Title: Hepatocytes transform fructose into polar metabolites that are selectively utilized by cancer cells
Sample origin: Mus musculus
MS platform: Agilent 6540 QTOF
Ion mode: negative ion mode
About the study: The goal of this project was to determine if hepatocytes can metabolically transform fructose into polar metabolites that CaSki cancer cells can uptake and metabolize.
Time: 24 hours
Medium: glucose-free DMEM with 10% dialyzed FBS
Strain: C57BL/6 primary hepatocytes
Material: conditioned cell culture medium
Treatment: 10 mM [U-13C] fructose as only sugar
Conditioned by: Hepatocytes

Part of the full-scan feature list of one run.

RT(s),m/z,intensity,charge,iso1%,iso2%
1289,250.945,1.5e3,-,-,-
1289,732.428,7.0e2,-,-,-
1290,845.227,1.3e3,-,-,-
1290,324.978,1.1e3,-,-,-
1290,873.716,8.3e2,-,-,-
1291,760.757,1.3e3,-,-,-
1291,346.874,1.0e3,-,-,-
1291,338.910,9.7e2,-,-,-
1292,284.271,1.3e3,-,-,-
1292,1109.634,8.5e2,-,-,-
1292,1072.310,6.8e2,-,-,-
1293,838.064,1.9e3,-,-,-
1293,1038.666,1.1e3,-,-,-
1293,923.373,9.2e2,-,-,-
1293,1195.608,9.0e2,-,-,-
1293,258.914,7.8e2,-,-,-
1294,368.041,1.7e3,-,-,-
1294,790.083,8.7e2,-,-,-
1294,878.710,7.4e2,-,-,-
1294,979.685,7.3e2,-,-,-
1294,430.850,7.2e2,-,-,-
1295,931.022,1.3e3,-,-,-
1295,951.681,7.2e2,-,-,-
1295,1004.670,7.0e2,-,-,-
1296,368.889,2.9e3,-,-,-
1296,825.391,1.2e3,-,-,-
1296,909.040,1.0e3,-,-,-
1296,59.000,8.4e2,-,-,-
1296,61.057,6.9e2,-,-,-
1297,944.022,1.7e3,-,-,-
1297,825.059,1.6e3,-,-,-
1297,866.720,1.2e3,-,-,-
1297,364.878,9.5e2,-,-,-
1297,166.058,9.1e2,-,-,-
1297,346.872,8.5e2,-,-,-
1297,972.699,7.7e2,-,-,-
1297,1179.116,7.1e2,-,-,-
1298,174.962,1.0e3,-,-,-
1298,269.963,8.8e2,-,-,-
1299,760.763,9.7e2,-,-,-
1299,256.242,9.6e2,-,-,-
1299,61.993,9.0e2,-,-,-
1299,116.938,8.5e2,-,-,-
1300,284.275,1.2e3,-,-,-
1300,536.814,7.9e2,-,-,-
1300,803.401,6.9e2,-,-,-
1300,874.040,6.8e2,-,-,-
1301,979.349,1.4e3,-,-,-
1301,1085.314,1.2e3,-,-,-
1301,250.946,1.1e3,-,-,-
1301,122.002,7.8e2,-,-,-
1301,485.854,6.8e2,-,-,-
1301,1050.317,6.8e2,-,-,-
1302,394.979,1.5e3,-,-,-
1302,106.004,9.1e2,-,-,-
1302,280.991,7.7e2,-,-,-
1303,966.346,7.4e2,-,-,-
1304,825.046,1.7e3,-,-,-
1304,878.716,9.6e2,-,-,-
1304,1076.660,8.1e2,-,-,-
1305,123.997,2.6e3,-,-,-
1305,444.975,1.1e3,-,-,-
1305,124.971,9.9e2,-,-,-
1305,951.204,8.5e2,-,-,-
1305,143.994,7.0e2,-,-,-
1306,719.093,1.0e3,-,-,-
1306,280.986,8.8e2,-,-,-
1306,754.426,8.0e2,-,-,-
1306,1163.627,7.0e2,-,-,-
1307,196.938,8.8e2,-,-,-
1307,1004.179,8.2e2,2,76,-
1307,449.864,7.6e2,-,-,-
1308,696.780,1.3e3,-,-,-
1308,1182.618,8.9e2,-,-,-
1308,288.964,7.0e2,-,-,-
1309,1016.686,9.2e2,-,-,-
1309,338.910,9.1e2,-,-,-
1309,803.744,8.3e2,-,-,-
1309,1222.599,7.9e2,-,-,-
1310,719.270,2.1e3,-,-,-
1310,739.768,1.3e3,-,-,-
1310,166.055,1.2e3,-,-,-
1310,732.437,7.9e2,-,-,-
1311,982.000,1.0e3,-,-,-
1311,1015.007,9.1e2,-,-,-
1311,1131.629,7.4e2,-,-,-
1312,348.038,1.5e3,-,-,-
1312,134.977,8.0e2,-,-,-
1312,655.289,7.6e2,-,-,-
1313,430.843,7.8e2,-,-,-
1314,923.360,7.3e2,-,-,-
1316,888.037,7.1e2,-,-,-
